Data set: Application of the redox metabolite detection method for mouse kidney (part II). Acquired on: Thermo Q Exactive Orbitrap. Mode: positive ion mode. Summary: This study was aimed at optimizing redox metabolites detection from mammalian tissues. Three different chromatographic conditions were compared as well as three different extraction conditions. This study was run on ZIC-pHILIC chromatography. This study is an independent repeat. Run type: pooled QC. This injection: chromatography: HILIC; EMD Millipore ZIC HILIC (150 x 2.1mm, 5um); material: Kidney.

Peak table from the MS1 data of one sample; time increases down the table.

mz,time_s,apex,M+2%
154.086,225,5.7e4,-
620.437,225,5.7e4,-
403.305,225,5.6e4,-
444.332,225,5.4e4,-
369.352,225,4.5e4,-
336.311,225,4.3e4,-
392.288,227,1.3e5,-
155.081,227,7.2e4,-
336.105,227,5.8e4,-
448.350,227,5.1e4,-
380.242,229,1.2e5,-
135.080,229,6.3e4,-
314.147,229,5.3e4,-
444.031,231,2.0e5,-
337.031,231,1.6e5,-
240.102,231,1.3e5,-
417.997,231,1.2e5,-
103.500,231,8.8e4,-
127.087,231,7.1e4,-
460.978,231,7.1e4,-
473.321,231,6.2e4,-
151.061,231,4.1e4,-
378.969,232,3.2e5,-
396.980,232,7.8e4,-
831.908,232,6.1e4,-
819.931,232,6.1e4,-
371.102,232,6.0e4,-
251.047,232,4.9e4,-
435.175,232,4.6e4,-
260.185,232,4.5e4,-
229.086,232,4.4e4,-
131.034,234,2.8e5,-
261.144,234,8.8e4,-
414.233,234,8.6e4,-
128.071,234,6.1e4,-
313.176,235,6.8e4,-
179.064,235,5.7e4,-
139.075,235,4.1e4,-
118.123,237,1.2e5,-
234.159,237,6.1e4,-
279.058,237,5.6e4,-
212.102,238,1.9e5,-
268.119,238,1.0e5,-
418.939,238,8.1e4,-
815.012,238,6.6e4,-
820.739,238,6.4e4,-
790.574,238,4.9e4,-
476.956,238,4.5e4,-
327.253,238,4.4e4,-
312.167,240,7.6e4,-
421.322,240,6.8e4,-
219.134,241,2.1e5,-
157.086,241,4.8e4,-
587.022,243,1.2e5,-
438.379,243,7.2e4,-
158.081,243,6.5e4,-
298.347,243,4.6e4,-
113.035,244,1.1e5,-
341.397,244,6.6e4,-
137.046,244,6.4e4,-
229.216,244,5.4e4,-
126.091,244,4.3e4,-
256.165,244,3.8e4,-
260.160,246,2.3e5,-
343.114,246,1.0e5,-
225.196,246,5.9e4,-
600.520,246,5.7e4,-
769.557,246,5.3e4,-
115.112,246,4.9e4,-
194.154,246,4.6e4,-
174.022,246,4.6e4,-
138.091,246,4.2e4,-
210.043,247,2.8e5,-
311.164,247,2.8e5,-
276.180,247,1.9e5,-
852.890,247,1.7e5,-
496.939,247,1.6e5,-
630.050,247,1.3e5,-
234.134,247,1.2e5,-
294.100,247,9.1e4,-
264.107,247,6.9e4,-
118.069,247,6.2e4,-
172.060,247,6.2e4,-
398.978,247,5.5e4,-
901.805,247,5.3e4,-
447.396,247,4.7e4,-
684.613,247,4.2e4,-
186.076,248,8.2e4,-
273.144,248,6.2e4,-
444.332,248,6.0e4,-
620.437,248,5.7e4,-
435.301,248,5.6e4,-
312.228,248,5.2e4,-
685.204,248,5.0e4,-
170.118,248,4.9e4,-
340.103,248,4.4e4,-
794.722,248,4.4e4,-
238.038,248,4.2e4,-
268.123,250,1.1e5,-
252.108,250,7.6e4,-
437.346,250,6.9e4,-
193.002,250,4.8e4,-
237.169,250,4.6e4,-
823.758,250,3.9e4,-
358.234,251,6.1e4,-
184.097,251,6.0e4,-
252.123,251,5.0e4,-
880.827,251,3.8e4,-
904.832,253,2.0e5,-
88.022,253,2.0e5,-
930.849,253,1.6e5,-
358.980,253,8.3e4,-
858.898,253,7.8e4,-
836.770,253,6.2e4,-
318.202,253,5.9e4,-
160.097,253,5.7e4,-
155.154,253,5.4e4,-
431.385,253,5.3e4,-
193.122,253,4.6e4,-
215.164,253,4.1e4,-
130.967,253,4.0e4,-
88.076,254,3.2e5,-
372.078,254,2.2e5,-
202.107,254,1.5e5,-
262.176,254,1.4e5,-
285.200,254,1.1e5,-
456.918,254,1.1e5,-
180.159,254,8.8e4,-
251.077,254,8.2e4,-
265.175,254,7.9e4,-
204.087,254,6.6e4,-
123.964,254,5.1e4,-
480.234,254,4.8e4,-
223.064,254,4.4e4,-
369.150,256,1.0e5,-
277.011,257,6.8e4,-
181.090,257,6.0e4,-
442.939,257,5.2e4,-
242.100,259,2.8e5,-
171.076,259,2.7e5,-
332.280,259,5.5e4,-
222.122,260,7.7e4,-
217.191,260,4.7e4,-
98.984,262,7.0e4,-
157.097,262,5.6e4,-
215.103,262,4.2e4,-
150.027,262,4.1e4,-
441.947,263,9.4e4,-
203.053,263,6.1e4,-
109.101,263,5.6e4,-
258.109,263,5.0e4,-
405.300,263,4.7e4,-
403.306,263,3.9e4,-
169.086,263,3.2e4,-
177.106,265,1.1e5,-
852.800,265,6.7e4,-
354.124,265,3.7e4,-
462.926,266,9.9e4,-
178.036,266,6.5e4,-
449.367,266,5.0e4,-
880.828,266,4.2e4,-
259.201,268,4.7e4,-
905.837,269,1.5e5,-
203.103,269,1.4e5,-
271.092,269,1.0e5,-
824.770,269,6.1e4,-
864.801,269,5.2e4,-
311.037,269,5.0e4,-
202.144,269,4.9e4,-
186.185,269,4.8e4,-
163.112,269,4.3e4,-
165.114,269,4.0e4,-
107.070,269,3.9e4,-
157.170,271,3.3e5,-
137.059,271,1.6e5,-
143.082,271,1.5e5,-
263.070,271,8.8e4,-
879.821,271,8.7e4,-
932.862,271,7.9e4,-
340.268,271,7.2e4,-
612.183,271,4.8e4,-
796.738,271,4.0e4,-
360.213,271,3.8e4,-
245.059,272,1.6e5,-
130.050,272,1.0e5,-
297.181,272,7.9e4,-
758.222,272,6.1e4,-
804.944,272,5.2e4,-
119.035,272,4.8e4,-
111.117,272,3.7e4,-
246.145,272,3.7e4,-
408.972,274,2.0e5,-
260.149,274,1.8e5,-
446.121,274,5.1e4,-
239.128,274,5.0e4,-
422.338,274,4.9e4,-
518.433,274,4.7e4,-
929.835,274,4.1e4,-
118.123,275,5.1e4,-
169.170,275,5.0e4,-
